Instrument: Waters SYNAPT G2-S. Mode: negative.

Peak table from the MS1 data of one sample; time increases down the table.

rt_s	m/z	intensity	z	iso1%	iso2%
164	164.072	2.2e3	-	-	-
164	231.124	1.3e3	-	-	-
164	301.127	7.7e2	-	-	-
164	688.243	6.3e2	-	-	-
164	519.110	4.9e2	-	-	-
165	549.158	4.5e3	-	-	-
165	359.132	4.0e3	-	-	-
165	488.156	3.1e3	-	-	-
165	385.111	2.3e3	-	-	-
165	374.136	1.9e3	-	-	-
165	162.023	1.2e3	-	-	-
165	261.134	9.8e2	-	-	-
165	232.976	5.0e2	-	-	-
165	420.168	4.1e2	-	-	-
165	367.046	4.1e2	-	-	-
165	262.011	3.7e2	-	-	-
165	402.157	3.4e2	-	-	-
167	332.116	2.8e3	1	25	-
167	341.122	2.0e3	-	-	-
167	256.119	1.8e3	-	-	-
167	429.209	1.2e3	-	-	-
167	609.139	8.7e2	-	-	-
167	447.220	8.0e2	-	-	-
167	215.128	7.8e2	-	-	-
167	258.135	4.6e2	-	-	-
167	135.045	4.1e2	-	-	-
167	540.204	3.4e2	-	-	-
167	299.147	3.3e2	-	-	-
167	535.100	3.0e2	-	-	-
168	378.157	5.0e3	-	-	-
168	455.093	4.5e3	-	-	-
168	307.139	4.4e3	-	-	-
168	553.058	4.0e3	-	-	-
168	345.117	2.5e3	-	-	-
168	257.081	2.0e3	-	-	-
168	441.174	1.1e3	-	-	-
168	413.143	6.8e2	-	-	-
168	411.130	5.4e2	-	-	-
168	461.234	4.8e2	-	-	-
168	421.168	3.5e2	-	-	-
168	219.069	3.5e2	-	-	-
168	296.008	3.3e2	-	-	-
169	156.045	5.1e3	-	-	-
169	351.024	4.8e3	-	-	-
169	429.173	1.8e3	-	-	-
169	392.136	1.8e3	1	28	-
169	225.077	8.7e2	-	-	-
169	461.068	8.1e2	-	-	-
169	599.070	7.2e2	-	-	-
169	387.126	3.8e2	-	-	-
169	648.125	3.0e2	-	-	-
170	865.208	3.7e3	-	-	-
170	348.146	3.3e3	-	-	-
170	405.175	1.7e3	-	-	-
170	195.066	1.4e3	-	-	-
170	136.040	1.0e3	-	-	-
170	465.101	7.5e2	-	-	-
170	497.128	7.2e2	-	-	-
170	353.125	6.9e2	-	-	-
170	293.116	5.8e2	-	-	-
171	255.066	5.2e3	-	-	-
171	551.044	4.8e3	1	34	-
171	488.153	4.2e3	-	-	-
171	369.096	2.7e3	-	-	-
171	469.050	1.9e3	-	-	-
171	291.134	1.7e3	-	-	-
171	833.278	1.5e3	-	-	-
171	567.014	1.5e3	-	-	-
171	595.124	1.4e3	-	-	-
171	307.174	1.2e3	-	-	-
171	254.103	8.5e2	-	-	-
171	447.090	6.9e2	-	-	-
171	501.159	5.1e2	-	-	-
171	439.159	4.9e2	-	-	-
171	196.098	3.7e2	-	-	-
172	273.007	4.3e3	1	15	-
172	306.994	3.3e3	1	16	-
172	242.997	3.2e3	1	14	-
172	246.991	2.5e3	-	-	-
172	243.123	2.5e3	-	-	-
172	227.038	1.4e3	-	-	-
172	202.108	1.2e3	-	-	-
172	405.203	1.1e3	-	-	-
172	524.172	6.8e2	-	-	-
172	304.121	5.5e2	-	-	-
172	382.014	5.3e2	-	-	-
172	214.966	5.0e2	-	-	-
172	315.180	3.9e2	-	-	-
172	362.163	3.1e2	-	-	-
172	428.136	3.1e2	-	-	-
173	373.149	2.3e3	-	-	-
173	263.149	2.2e3	-	-	-
173	213.113	1.9e3	-	-	-
173	251.103	1.7e3	-	-	-
173	257.103	1.5e3	-	-	-
173	418.206	1.3e3	-	-	-
173	647.121	1.1e3	-	-	-
173	245.140	1.0e3	-	-	-
173	367.141	1.0e3	-	-	-
173	227.129	8.5e2	-	-	-
173	139.040	7.8e2	-	-	-
173	358.196	7.3e2	-	-	-
173	326.083	7.2e2	-	-	-
173	301.165	5.6e2	-	-	-
173	313.091	3.7e2	-	-	-
173	217.018	3.4e2	-	-	-
174	499.145	2.5e3	1	15	-
174	283.154	1.8e3	-	-	-
174	521.128	1.6e3	-	-	-
174	292.121	1.2e3	-	-	-
174	440.155	1.0e3	-	-	-
174	419.189	1.0e3	-	-	-
174	404.172	9.7e2	-	-	-
174	319.085	8.9e2	-	-	-
174	377.180	5.7e2	-	-	-
174	233.013	3.5e2	-	-	-
175	223.061	4.4e3	-	-	-
175	309.100	3.7e3	1	11	-
175	547.141	3.1e3	-	-	-
175	248.005	2.5e3	-	-	-
175	277.129	2.3e3	-	-	-
175	335.169	2.0e3	-	-	-
175	236.095	1.6e3	-	-	-
175	229.108	1.1e3	-	-	-
175	565.188	7.2e2	-	-	-
175	246.008	6.9e2	-	-	-
175	209.082	6.8e2	-	-	-
175	284.024	6.6e2	-	-	-
175	265.084	6.6e2	-	-	-
175	523.142	6.1e2	-	-	-
175	645.107	6.0e2	-	-	-
175	449.201	4.9e2	-	-	-
175	354.035	4.0e2	-	-	-
175	244.995	3.4e2	-	-	-
176	364.179	3.8e3	1	23	-
176	463.084	2.4e3	-	-	-
176	849.272	2.0e3	-	-	-
176	847.262	1.1e3	-	-	-
176	270.007	6.0e2	-	-	-
176	514.068	5.1e2	-	-	-
178	201.113	2.8e3	-	-	-
178	204.067	2.6e3	-	-	-
178	193.050	2.0e3	-	-	-
178	477.097	1.9e3	-	-	-
178	580.995	1.3e3	-	-	-
178	183.102	7.4e2	-	-	-
178	483.030	5.3e2	-	-	-
178	360.112	4.0e2	-	-	-
179	307.139	3.5e3	-	-	-
179	467.056	2.7e3	1	35	-
179	119.050	2.1e3	-	-	-
179	497.071	1.3e3	-	-	-
179	285.006	7.1e2	-	-	-
179	363.074	7.1e2	-	-	-
179	341.123	4.6e2	-	-	-
180	228.124	3.9e3	1	19	-
180	416.191	2.9e3	-	-	-
180	595.126	1.4e3	-	-	-
180	256.119	1.2e3	-	-	-
180	375.127	1.2e3	-	-	-
180	153.092	1.1e3	-	-	-
180	301.086	9.7e2	-	-	-
180	329.122	6.1e2	-	-	-
180	695.174	5.7e2	1	64	-
180	397.112	5.1e2	-	-	-
180	368.145	3.4e2	-	-	-
181	416.154	2.9e3	1	13	-
181	318.137	2.6e3	-	-	-
181	427.195	2.2e3	1	17	-
181	239.090	1.2e3	-	-	-
181	155.108	1.1e3	-	-	-
181	347.169	7.5e2	-	-	-
181	263.149	7.1e2	-	-	-
181	420.128	4.0e2	-	-	-
181	238.071	3.5e2	-	-	-
182	164.035	4.3e3	-	-	-
182	283.060	2.9e3	-	-	-
182	413.142	2.2e3	-	-	-
182	277.128	2.0e3	-	-	-
182	203.082	1.2e3	-	-	-
182	196.061	1.2e3	-	-	-
182	285.039	8.6e2	-	-	-
182	225.113	6.8e2	-	-	-
182	268.036	5.9e2	-	-	-
182	331.138	5.3e2	-	-	-
182	215.128	4.5e2	-	-	-
182	150.093	4.4e2	-	-	-
182	344.116	3.6e2	-	-	-
183	120.045	2.3e3	-	-	-
183	371.130	1.0e3	-	-	-
183	536.127	8.9e2	-	-	-
183	404.172	8.5e2	-	-	-
183	737.176	6.6e2	-	-	-
183	187.098	6.4e2	-	-	-
183	333.190	6.0e2	-	-	-
184	667.217	2.6e3	-	-	-
184	569.040	8.5e2	-	-	-
184	129.092	7.4e2	-	-	-
184	665.204	5.9e2	-	-	-
184	461.105	3.4e2	-	-	-
